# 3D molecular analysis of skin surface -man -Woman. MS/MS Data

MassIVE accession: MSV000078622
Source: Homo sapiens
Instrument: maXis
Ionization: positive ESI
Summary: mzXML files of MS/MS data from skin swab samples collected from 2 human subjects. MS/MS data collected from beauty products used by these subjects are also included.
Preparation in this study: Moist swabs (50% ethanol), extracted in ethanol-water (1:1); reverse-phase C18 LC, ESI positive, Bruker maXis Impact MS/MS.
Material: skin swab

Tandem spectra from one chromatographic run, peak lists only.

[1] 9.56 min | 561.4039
107.083 | 0.59; 226.948 | 0.35; 233.231 | 0.27; 323.247 | 0.36; 330.834 | 0.34; 355.092 | 0.57; 359.259 | 0.28; 362.826 | 0.43;
381.155 | 0.55; 450.379 | 0.38; 491.392 | 0.57; 495.335 | 0.38; 501.672 | 0.44; 511.199 | 0.38; 515.352 | 0.23; 517.405 | 0.51;
521.334 | 0.24; 537.259 | 0.39; 544.517 | 0.30; 550.212 | 0.15; 554.792 | 0.15; 558.314 | 0.30; 559.381 | 0.60; 559.388 | 0.97;
559.431 | 1.00

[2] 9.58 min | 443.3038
226.948 | 0.13; 242.926 | 0.20; 262.892 | 0.33; 292.122 | 0.24; 312.298 | 0.22; 337.869 | 0.21; 404.958 | 0.05; 438.284 | 0.13;
441.311 | 0.22; 441.373 | 0.13; 443.310 | 1.00

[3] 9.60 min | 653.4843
77.053 | 0.19; 121.096 | 0.09; 149.173 | 0.20; 155.074 | 0.26; 195.053 | 0.17; 227.134 | 0.19; 255.162 | 0.21; 263.120 | 0.16;
263.857 | 0.18; 305.859 | 0.11; 313.200 | 0.22; 354.720 | 0.12; 371.230 | 0.30; 379.912 | 0.11; 401.241 | 0.17; 412.268 | 0.13;
446.880 | 0.12; 447.894 | 0.13; 498.894 | 0.11; 502.287 | 0.09; 514.683 | 0.12; 515.912 | 0.22; 516.003 | 0.10; 517.405 | 0.13;
521.265 | 0.19; 526.787 | 0.19; 589.417 | 0.10; 609.439 | 0.12; 611.431 | 0.20; 615.528 | 0.14; 617.129 | 0.18; 650.513 | 0.19;
651.450 | 0.29; 651.513 | 0.32; 653.490 | 1.00

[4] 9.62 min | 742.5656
119.094 | 0.35; 134.953 | 0.42; 135.115 | 0.43; 162.936 | 0.34; 207.137 | 0.41; 226.950 | 0.67; 262.254 | 0.37; 265.262 | 0.30;
289.186 | 0.33; 302.776 | 0.50; 339.107 | 0.39; 362.913 | 0.34; 375.232 | 0.32; 390.230 | 0.35; 391.253 | 0.38; 403.201 | 0.30;
411.367 | 0.31; 468.945 | 0.30; 472.899 | 0.31; 484.283 | 0.30; 489.265 | 0.33; 543.403 | 0.37; 544.507 | 0.37; 563.495 | 0.32;
563.542 | 0.60; 565.381 | 0.39; 565.518 | 0.38; 583.900 | 0.54; 653.379 | 0.44; 654.499 | 0.40; 675.480 | 0.34; 677.445 | 0.35;
690.701 | 0.32; 724.569 | 1.00; 725.195 | 0.38; 725.583 | 0.68

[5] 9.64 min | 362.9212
96.930 | 0.29; 121.068 | 0.31; 127.999 | 0.25; 158.963 | 0.49; 158.984 | 0.28; 162.086 | 0.31; 199.163 | 0.19; 226.951 | 1.00;
227.956 | 0.40; 266.132 | 0.41; 286.179 | 0.44; 332.650 | 0.15; 345.266 | 0.21; 346.266 | 0.28; 361.201 | 0.19; 361.254 | 0.07;
361.328 | 0.49

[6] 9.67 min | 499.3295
151.114 | 0.08; 158.967 | 0.11; 215.101 | 0.10; 224.773 | 0.08; 226.951 | 1.00; 228.131 | 0.05; 294.942 | 0.10; 328.204 | 0.06;
362.922 | 0.23; 388.840 | 0.05; 429.329 | 0.09; 430.910 | 0.06; 497.361 | 0.08; 499.332 | 0.28

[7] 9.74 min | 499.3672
95.912 | 0.06; 158.965 | 0.17; 166.135 | 0.12; 191.957 | 0.13; 209.977 | 0.11; 213.048 | 0.09; 226.154 | 0.16; 226.952 | 1.00;
227.230 | 0.11; 227.956 | 0.15; 228.781 | 0.04; 231.011 | 0.11; 231.072 | 0.13; 232.253 | 0.07; 243.935 | 0.09; 259.129 | 0.12;
294.940 | 0.20; 362.792 | 0.13; 362.920 | 0.33; 363.831 | 0.06; 363.938 | 0.13; 364.861 | 0.08; 364.932 | 0.10; 375.749 | 0.18;
385.320 | 0.13; 388.848 | 0.16; 429.338 | 0.12; 429.516 | 0.11; 430.919 | 0.33; 431.287 | 0.05; 433.418 | 0.10; 453.299 | 0.09;
456.844 | 0.07; 494.804 | 0.07; 497.411 | 0.12; 499.371 | 0.44

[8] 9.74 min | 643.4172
233.072 | 0.81; 238.959 | 0.59; 243.137 | 0.38; 249.044 | 0.49; 261.116 | 0.40; 283.269 | 0.36; 291.197 | 0.40; 302.216 | 0.45;
303.196 | 0.31; 314.282 | 0.40; 315.207 | 0.41; 331.150 | 0.35; 333.179 | 0.36; 341.196 | 0.44; 345.215 | 0.37; 362.238 | 0.41;
373.280 | 0.35; 389.215 | 0.40; 389.232 | 0.35; 412.370 | 0.35; 430.916 | 0.39; 473.109 | 0.34; 527.377 | 0.35; 573.470 | 0.36;
576.448 | 0.50; 609.268 | 0.33; 637.468 | 0.37; 639.615 | 0.38; 639.771 | 0.38; 640.038 | 0.35; 640.467 | 0.53; 640.584 | 0.64;
640.799 | 0.49; 641.436 | 0.33; 641.483 | 1.00; 641.548 | 0.50

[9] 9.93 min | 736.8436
158.968 | 0.51; 226.950 | 1.00; 258.908 | 0.21; 294.949 | 0.33; 305.247 | 0.32; 335.178 | 0.27; 351.186 | 0.20; 352.893 | 0.19;
362.930 | 0.46; 401.907 | 0.22; 408.192 | 0.19; 423.252 | 0.17; 428.901 | 0.17; 430.912 | 0.21; 431.911 | 0.24; 444.350 | 0.18;
488.946 | 0.20; 498.888 | 0.23; 535.424 | 0.23; 545.469 | 0.22; 556.462 | 0.27; 566.879 | 0.21; 626.603 | 0.23; 661.396 | 0.22;
665.528 | 0.19; 693.020 | 0.22; 702.867 | 0.50; 718.943 | 0.27; 733.543 | 0.24; 734.573 | 0.21; 734.988 | 0.19

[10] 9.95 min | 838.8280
112.995 | 0.23; 147.116 | 0.22; 158.964 | 0.51; 160.966 | 0.16; 226.955 | 1.00; 227.197 | 0.25; 227.952 | 0.23; 242.929 | 0.27;
251.058 | 0.29; 275.149 | 0.21; 294.942 | 0.16; 362.930 | 0.22; 384.168 | 0.20; 397.229 | 0.22; 430.913 | 0.69; 431.924 | 0.26;
432.921 | 0.19; 498.690 | 0.15; 498.907 | 0.23; 566.894 | 0.70; 567.880 | 0.39; 568.908 | 0.20; 611.426 | 0.15; 634.876 | 0.26;
634.882 | 0.42; 635.890 | 0.16; 636.889 | 0.27; 646.858 | 0.21; 702.865 | 0.55; 703.849 | 0.35; 703.891 | 0.15; 744.853 | 0.24;
779.157 | 0.16; 795.863 | 0.23; 816.927 | 0.16; 835.037 | 0.15

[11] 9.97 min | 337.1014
224.171 | 0.09; 226.954 | 0.12; 227.200 | 0.09; 300.867 | 0.10; 308.119 | 0.06; 328.200 | 0.14; 335.152 | 0.12; 335.217 | 0.15;
335.313 | 0.09; 337.104 | 1.00

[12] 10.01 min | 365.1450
158.959 | 0.38; 226.952 | 1.00; 296.252 | 0.48; 332.817 | 0.47

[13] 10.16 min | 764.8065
90.977 | 0.39; 174.983 | 0.29; 181.125 | 0.47; 226.954 | 1.00; 267.012 | 0.50; 288.933 | 0.45; 342.944 | 0.35; 358.916 | 0.32;
362.939 | 0.34; 380.886 | 0.32; 463.315 | 0.26; 555.453 | 0.49; 560.865 | 0.40; 626.840 | 0.31; 628.840 | 0.67; 629.407 | 0.24;
629.846 | 0.36; 647.354 | 0.33; 700.918 | 0.15; 703.872 | 0.46; 719.733 | 0.35; 720.835 | 0.43; 725.731 | 0.08; 743.495 | 0.21;
746.815 | 0.41; 754.810 | 0.32; 762.485 | 0.11; 762.897 | 0.34

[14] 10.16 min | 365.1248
116.081 | 0.57; 190.790 | 0.72; 220.905 | 1.00; 220.932 | 0.42; 226.953 | 0.58; 239.852 | 0.51; 288.936 | 0.29; 318.899 | 0.45;
330.986 | 0.63; 332.697 | 0.75; 362.678 | 0.55
